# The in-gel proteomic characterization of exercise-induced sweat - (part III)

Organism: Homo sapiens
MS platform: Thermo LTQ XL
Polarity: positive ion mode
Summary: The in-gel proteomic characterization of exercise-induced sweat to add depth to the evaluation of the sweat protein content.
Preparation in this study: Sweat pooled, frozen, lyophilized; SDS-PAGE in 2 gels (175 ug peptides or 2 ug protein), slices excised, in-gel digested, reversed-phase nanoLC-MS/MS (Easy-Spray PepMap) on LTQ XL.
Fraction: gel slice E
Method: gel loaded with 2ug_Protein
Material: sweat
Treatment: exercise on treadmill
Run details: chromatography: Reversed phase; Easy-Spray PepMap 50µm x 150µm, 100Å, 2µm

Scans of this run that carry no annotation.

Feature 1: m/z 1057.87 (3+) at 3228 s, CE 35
504.45;0.580 894.96;0.431 920.64;0.733 976.06;0.702 1031.75;0.432 1036.71;0.419 1040.13;0.499 1042.56;0.584 1043.64;0.517 1088.92;0.623 1139.12;0.502 1167.60;0.432 1174.83;0.450 1176.56;0.607 1279.97;0.404 1299.36;0.433 1325.42;1.000 1334.58;0.688 1439.19;0.436 1472.83;0.645 1513.45;0.918 1633.96;0.451

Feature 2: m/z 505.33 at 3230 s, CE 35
281.14;0.366 282.22;0.167 283.12;0.644 313.16;0.072 342.92;0.103 369.22;0.093 390.93;0.139 409.05;0.091 410.99;0.182 417.10;0.246 431.18;0.080 445.94;0.216 447.07;0.223 448.23;0.073 458.89;0.117 461.16;0.138 463.31;0.097 468.96;0.213 485.04;0.095 486.11;0.085 486.93;1.000 487.74;0.232

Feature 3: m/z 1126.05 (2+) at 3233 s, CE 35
553.35;0.181 870.54;0.490 983.55;0.244 987.58;0.188 1006.53;0.214 1019.99;0.812 1058.53;0.281 1093.95;0.473 1104.60;0.279 1107.87;0.227 1206.65;0.218 1228.58;1.000 1229.44;0.260 1341.82;0.178 1364.81;0.246 1408.04;0.225 1429.06;0.195 1599.74;0.282 1656.83;0.944 1657.93;0.471 1743.84;0.951 1977.88;0.319

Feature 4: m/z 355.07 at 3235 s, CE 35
266.96;1.000 284.89;0.136 336.97;0.057 339.21;0.039

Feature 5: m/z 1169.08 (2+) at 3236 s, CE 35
469.38;0.333 597.35;0.276 710.54;0.161 825.45;0.145 903.69;0.191 912.62;1.000 939.67;0.397 1028.45;0.581 1052.75;0.161 1139.61;0.162 1141.36;0.529 1151.26;0.223 1196.76;0.456 1198.18;0.142 1285.46;0.226 1309.65;0.176 1380.71;0.549 1508.80;0.215 1740.23;0.196 1824.20;0.478 1868.21;0.187 1868.91;0.277

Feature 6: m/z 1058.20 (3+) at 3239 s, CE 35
680.25;0.337 829.40;0.387 873.60;0.317 961.66;0.409 985.68;0.502 995.55;0.336 1016.09;1.000 1025.16;0.559 1026.76;0.644 1039.70;0.319 1040.55;0.455 1096.09;0.320 1097.09;0.327 1100.43;0.521 1120.14;0.629 1199.93;0.372 1290.92;0.511 1299.40;0.780 1310.24;0.398 1343.14;0.596 1372.05;0.406 1391.95;0.336

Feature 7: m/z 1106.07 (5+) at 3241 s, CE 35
773.85;0.354 833.81;0.361 847.17;0.303 966.53;0.296 1009.11;0.388 1032.83;0.288 1039.25;0.532 1050.42;0.307 1065.37;0.375 1068.31;0.617 1069.94;0.467 1087.23;0.900 1088.21;1.000 1091.59;0.325 1175.00;0.401 1182.29;0.421 1216.64;0.451 1249.75;0.351 1338.87;0.446 1385.34;0.323 1443.44;0.317 1477.55;0.292

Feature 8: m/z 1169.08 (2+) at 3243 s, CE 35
469.39;0.360 597.48;0.334 710.53;0.231 825.60;0.211 903.74;0.260 912.49;1.000 939.48;0.464 1028.58;0.335 1052.62;0.198 1139.75;0.272 1141.33;0.535 1151.26;0.203 1196.68;0.610 1285.41;0.180 1380.47;0.516 1398.24;0.155 1508.93;0.143 1627.63;0.145 1740.11;0.146 1740.80;0.341 1823.93;0.342 1868.75;0.288

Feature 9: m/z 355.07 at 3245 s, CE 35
266.93;1.000 284.91;0.158 337.07;0.050 339.14;0.032

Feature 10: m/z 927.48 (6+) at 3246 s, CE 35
758.46;0.279 780.15;0.313 854.13;0.512 900.25;0.356 904.11;0.296 907.21;0.375 909.29;0.741 911.38;0.279 944.09;0.312 961.60;0.247 964.25;0.556 968.10;0.536 972.68;0.346 988.05;0.235 991.84;0.236 999.92;0.274 1047.87;0.241 1137.73;0.311 1144.27;0.273 1175.02;0.261 1201.21;1.000 1220.97;0.287

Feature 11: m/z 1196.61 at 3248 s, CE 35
452.28;0.033 469.59;0.031 710.55;1.000 755.29;0.029 760.33;0.035 782.62;0.030 930.83;0.109 939.26;0.041 1004.58;0.032 1022.68;0.055 1052.66;0.029 1148.53;0.037 1161.04;0.068 1161.76;0.088 1162.56;0.029 1166.59;0.037 1171.35;0.037 1176.18;0.034 1177.70;0.057 1178.79;0.387 1179.80;0.357 1182.29;0.036

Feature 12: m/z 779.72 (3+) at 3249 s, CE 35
514.51;0.072 643.09;0.107 643.99;0.095 665.13;0.118 687.28;0.078 719.80;0.231 720.95;0.098 732.56;0.187 736.04;0.118 741.52;0.074 742.97;0.176 759.34;0.086 761.20;0.287 794.69;0.071 844.40;0.091 855.00;0.097 887.57;0.070 912.57;1.000 948.12;0.068 1019.63;0.124 1082.00;0.071 1196.38;0.068

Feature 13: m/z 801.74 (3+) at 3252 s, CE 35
469.27;0.162 547.81;0.066 580.42;0.051 597.36;0.128 604.43;0.059 724.03;0.181 733.18;0.111 790.23;0.117 895.30;0.082 904.04;0.169 939.55;0.159 940.59;0.050 959.44;0.053 968.03;0.275 968.65;0.094 1032.81;0.044 1041.68;0.161 1106.02;0.056 1106.72;0.122 1114.65;0.062 1115.35;1.000 1196.65;0.048

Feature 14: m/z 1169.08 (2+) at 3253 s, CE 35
597.51;0.358 903.63;0.408 912.54;1.000 939.67;0.310 1028.37;0.285 1052.76;0.154 1055.09;0.154 1103.06;0.134 1120.44;0.271 1139.59;0.399 1141.38;0.288 1142.12;0.184 1151.13;0.383 1196.81;0.394 1304.50;0.158 1309.57;0.147 1337.98;0.162 1380.37;0.333 1509.01;0.245 1740.63;0.861 1823.83;0.240 1868.70;0.495

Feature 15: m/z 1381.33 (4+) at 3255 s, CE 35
710.53;0.611 711.61;0.274 1125.46;0.354 1174.93;0.286 1193.34;0.273 1343.33;0.261 1346.01;0.238 1363.85;0.179 1364.65;0.398 1365.89;0.159 1416.69;0.180 1461.63;0.312 1477.13;0.251 1525.87;0.879 1526.71;0.528 1594.72;0.214 1623.08;1.000 1641.92;0.197 1647.90;0.399 1679.96;0.142 1745.13;0.156 1774.04;0.149

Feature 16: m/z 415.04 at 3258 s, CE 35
300.13;0.021 300.96;0.020 321.05;0.024 326.97;1.000 344.76;0.083 355.87;0.030 371.19;0.026 373.86;0.028 378.87;0.036 383.09;0.020 394.98;0.025 396.05;0.048 397.08;0.177 399.11;0.042

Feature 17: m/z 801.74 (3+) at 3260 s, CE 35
469.29;0.217 547.89;0.090 580.32;0.062 597.43;0.108 604.41;0.051 633.13;0.079 724.06;0.167 732.95;0.062 733.58;0.030 783.19;0.033 790.02;0.122 903.98;0.151 904.75;0.031 939.66;0.134 940.62;0.031 959.36;0.137 968.22;0.406 1032.62;0.032 1041.72;0.203 1106.35;0.182 1115.35;1.000 1178.80;0.040

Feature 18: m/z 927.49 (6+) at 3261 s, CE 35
379.76;0.190 658.14;0.230 714.53;0.195 758.48;0.175 780.16;0.172 858.97;0.170 882.11;0.145 896.92;0.248 903.99;0.256 909.08;0.285 968.47;0.225 978.73;0.149 1001.04;0.227 1034.05;0.180 1138.78;0.362 1144.74;0.301 1157.83;0.151 1174.97;0.295 1179.36;0.187 1182.14;0.139 1201.45;1.000 1296.75;0.345

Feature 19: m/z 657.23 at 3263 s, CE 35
204.12;0.348 274.18;0.201 291.92;0.172 366.18;1.000 521.07;0.079 524.85;0.055 542.68;0.089 543.34;0.056 563.01;0.095 581.13;0.146 593.90;0.049 597.43;0.079 598.10;0.175 610.93;0.113 612.33;0.050 613.62;0.059 621.15;0.220 627.13;0.053 634.69;0.067 637.14;0.106 639.01;0.772 645.43;0.087

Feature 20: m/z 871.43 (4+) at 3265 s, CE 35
544.46;0.695 728.45;0.188 766.30;0.762 798.59;0.282 799.40;1.000 806.69;0.207 811.82;0.357 825.09;0.156 829.69;0.180 844.40;0.185 852.29;0.128 853.13;0.325 971.68;0.236 1055.57;0.487 1087.54;0.941 1088.55;0.249 1093.05;0.167 1148.87;0.332 1197.92;0.603 1198.56;0.598 1378.04;0.147 1409.29;0.139

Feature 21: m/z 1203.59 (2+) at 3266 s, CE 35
659.28;0.174 939.77;0.239 1000.30;0.188 1028.46;0.257 1035.39;0.166 1060.33;0.203 1141.59;0.380 1150.44;0.211 1159.93;0.290 1179.99;0.299 1182.83;0.259 1185.14;0.249 1186.04;0.190 1272.84;0.194 1404.44;0.171 1419.85;0.264 1603.55;0.156 1825.16;0.611 1825.95;1.000 1827.14;0.340 1923.28;0.188 1926.27;0.166

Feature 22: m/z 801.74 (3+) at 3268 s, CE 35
322.20;0.048 469.34;0.146 548.04;0.122 580.36;0.040 597.37;0.130 604.39;0.047 710.49;0.040 724.04;0.192 732.96;0.052 783.29;0.075 784.35;0.060 890.45;0.039 895.16;0.039 903.99;0.191 939.57;0.148 940.61;0.046 959.22;0.050 968.29;0.316 1041.74;0.216 1106.45;0.168 1115.27;1.000 1196.74;0.048

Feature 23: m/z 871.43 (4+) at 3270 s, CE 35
544.42;0.340 728.33;0.113 757.04;0.134 766.75;0.055 797.88;0.055 799.36;0.481 807.26;0.067 825.39;0.083 835.11;0.069 843.66;0.090 851.03;0.127 853.35;0.318 861.91;0.055 971.49;0.151 1055.39;0.089 1056.17;0.125 1087.59;0.496 1088.68;0.166 1089.79;0.052 1148.91;0.448 1149.63;0.073 1198.39;1.000

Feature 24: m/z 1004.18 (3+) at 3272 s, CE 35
569.16;0.323 741.35;0.331 832.00;0.345 949.56;0.329 986.44;0.527 1036.24;0.432 1063.50;0.412 1072.03;0.328 1106.00;0.437 1116.16;1.000 1141.45;0.396 1143.85;0.605 1176.76;0.530 1202.20;0.678 1212.50;0.888 1276.50;0.404 1278.00;0.335 1300.33;0.438 1312.73;0.528 1369.03;0.576 1381.03;0.442 1433.16;0.491

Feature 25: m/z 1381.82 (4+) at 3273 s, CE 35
655.14;0.288 710.55;0.437 711.40;0.544 974.86;0.309 1166.57;0.277 1197.13;0.263 1213.85;0.260 1231.94;0.499 1241.68;0.504 1254.84;0.608 1292.60;0.424 1351.87;0.281 1363.66;0.277 1364.75;0.261 1434.99;0.613 1470.50;0.303 1476.64;0.322 1505.31;0.370 1511.35;0.421 1571.74;1.000 1644.91;0.299 1659.42;0.380

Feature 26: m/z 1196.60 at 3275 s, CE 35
389.34;0.035 580.32;0.066 597.49;0.045 600.62;0.039 692.87;0.045 710.52;1.000 807.33;0.060 824.60;0.038 939.73;0.088 1121.29;0.036 1122.78;0.077 1131.59;0.045 1132.99;0.041 1136.93;0.047 1160.55;0.082 1161.89;0.090 1164.68;0.074 1169.23;0.067 1170.01;0.038 1177.87;0.037 1178.55;0.534 1179.52;0.527

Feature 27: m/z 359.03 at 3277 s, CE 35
264.98;0.050 268.19;0.046 269.14;0.129 269.96;0.133 271.06;0.033 287.13;0.026 288.09;0.035 299.35;0.031 300.05;0.024 301.50;0.023 314.10;0.032 315.15;0.042 317.32;0.047 317.98;0.042 322.78;0.038 327.08;0.089 340.06;0.148 341.07;1.000 342.05;0.080 342.99;0.026 344.41;0.025 358.81;0.042

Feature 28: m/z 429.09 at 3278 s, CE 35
319.01;0.057 334.14;0.039 335.11;0.021 340.95;1.000 357.93;0.035 358.74;0.096 369.35;0.022 370.11;0.027 385.27;0.027 410.20;0.052 411.08;0.084

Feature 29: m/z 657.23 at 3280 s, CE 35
203.99;0.411 274.15;0.197 291.93;0.215 366.06;1.000 520.29;0.092 521.27;0.107 542.91;0.365 562.88;0.161 594.15;0.109 597.19;0.186 598.09;0.143 611.03;0.111 620.44;0.110 621.09;0.127 636.50;0.119 638.79;0.879 639.46;0.165 640.29;0.107 641.26;0.091 644.47;0.115 646.46;0.106 656.99;0.088

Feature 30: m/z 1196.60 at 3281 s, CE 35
452.10;0.074 516.30;0.044 565.21;0.043 692.60;0.059 693.74;0.056 710.48;1.000 714.68;0.048 825.33;0.053 828.68;0.050 886.89;0.064 939.60;0.058 940.37;0.048 1052.43;0.048 1076.84;0.065 1104.34;0.058 1117.56;0.051 1131.41;0.061 1155.91;0.051 1161.67;0.194 1169.08;0.044 1178.64;0.828 1179.71;0.500
